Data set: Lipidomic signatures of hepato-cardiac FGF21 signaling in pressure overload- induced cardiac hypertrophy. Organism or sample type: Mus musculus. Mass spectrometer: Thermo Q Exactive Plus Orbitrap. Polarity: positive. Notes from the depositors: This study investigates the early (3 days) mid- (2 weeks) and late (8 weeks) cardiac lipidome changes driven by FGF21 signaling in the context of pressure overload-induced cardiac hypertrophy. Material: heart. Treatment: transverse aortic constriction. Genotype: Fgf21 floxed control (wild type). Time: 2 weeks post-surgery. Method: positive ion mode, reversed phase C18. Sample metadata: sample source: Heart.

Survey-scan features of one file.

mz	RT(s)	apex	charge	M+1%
1026.9409	999	1.6e6	1	63
936.8936	999	1.5e6	1	79
603.5341	999	1.4e6	1	54
935.8026	999	1.1e6	1	82
1040.9564	999	1.1e6	1	68
982.8528	999	9.7e5	-	-
551.5027	999	6.8e5	-	-
961.8182	999	5.7e5	-	-
1014.9127	999	3.7e5	-	-
418.2795	999	3.6e5	-	-
406.2795	999	3.5e5	-	-
474.3060	999	1.8e5	-	-
458.4201	999	1.4e5	-	-
452.3943	999	1.2e5	-	-
532.3846	999	1.2e5	-	-
267.1588	999	1.1e5	-	-
447.3139	999	9.4e4	-	-
912.8354	1001	7.7e5	1	63
938.8495	1001	7.5e5	1	70
1052.9558	1001	6.3e5	1	68
1066.9715	1001	5.1e5	1	69
1077.9606	1001	3.3e5	-	-
1006.8516	1001	2.8e5	1	74
987.8338	1001	2.3e5	-	-
1058.9088	1001	1.8e5	1	97
1090.9719	1003	3.7e5	1	81
168.1575	1003	8.4e4	-	-
246.2425	1003	7.9e4	-	-
862.8223	1005	1.8e6	-	-
866.8172	1005	1.2e6	1	53
432.3315	1005	7.4e4	-	-
888.8380	1008	1.1e6	1	57
788.6166	1008	7.3e4	-	-
990.8845	1009	1.0e6	1	70
914.8536	1009	8.6e5	1	65
1006.9159	1009	5.2e5	1	70
1034.9451	1009	2.8e5	-	-
1018.9144	1009	9.7e4	-	-
1020.8946	1011	5.2e5	-	-
933.8473	1012	1.6e6	1	40
984.8708	1012	1.4e6	1	68
1054.9727	1012	1.4e6	1	77
1068.9884	1012	1.1e6	1	75
937.8189	1012	8.6e5	1	72
963.8344	1012	6.4e5	1	76
962.9114	1012	5.6e5	-	-
989.8500	1012	4.6e5	1	80
624.6406	1012	1.7e5	-	-
508.3481	1012	9.7e4	-	-
565.5669	1012	8.2e4	-	-
922.8798	1014	1.4e6	1	66
1010.9098	1014	1.1e6	1	71
964.9263	1014	9.1e5	1	64
1060.9263	1014	3.0e5	1	78
1080.9870	1014	1.9e5	1	58
1155.0262	1014	1.1e5	-	-
994.9120	1014	9.4e4	-	-
966.8816	1016	7.1e5	1	66
1050.9766	1016	1.5e5	-	-
1036.9599	1016	1.4e5	-	-
940.8676	1016	7.3e5	1	49
1024.9616	1016	1.4e5	-	-
1034.9106	1017	8.9e5	1	71
1037.9293	1017	3.1e5	-	-
1104.9882	1017	1.7e5	1	80
1119.0046	1017	1.6e5	1	89
858.8273	1017	1.3e5	-	-
1008.8951	1018	8.8e5	1	69
1050.9420	1018	3.0e5	1	74
1078.9730	1018	2.9e5	1	73
998.9112	1019	6.0e5	-	-
946.8800	1020	1.7e6	1	68
920.8643	1020	1.3e6	1	64
942.8852	1020	9.3e5	1	65
894.8487	1020	4.4e5	1	56
984.9321	1020	3.3e5	-	-
1026.9787	1020	2.0e5	1	69
916.8698	1022	1.2e6	1	66
890.8540	1022	8.2e5	-	-
968.8992	1022	3.3e5	1	67
1010.9464	1022	1.2e5	-	-
625.6440	1022	7.1e4	-	-
992.9009	1024	7.1e5	1	69
1048.9268	1024	1.4e5	-	-
1062.9775	1024	1.3e5	-	-
966.8853	1025	6.6e5	-	-
1054.9742	1025	4.7e5	-	-
1083.0052	1025	3.2e5	1	71
1036.9624	1025	1.6e5	-	-
993.8743	1025	8.7e4	-	-
1052.9936	1025	7.7e4	-	-
788.6171	1025	7.5e4	-	-
1002.9429	1026	1.7e6	1	73
1012.9264	1026	1.3e6	1	77
1030.9722	1026	1.2e6	1	66
1044.9892	1026	1.2e6	1	74
965.8510	1026	3.5e5	1	69
1097.0210	1026	2.5e5	1	77
1024.9269	1026	1.1e5	-	-
332.2088	1026	7.7e4	-	-
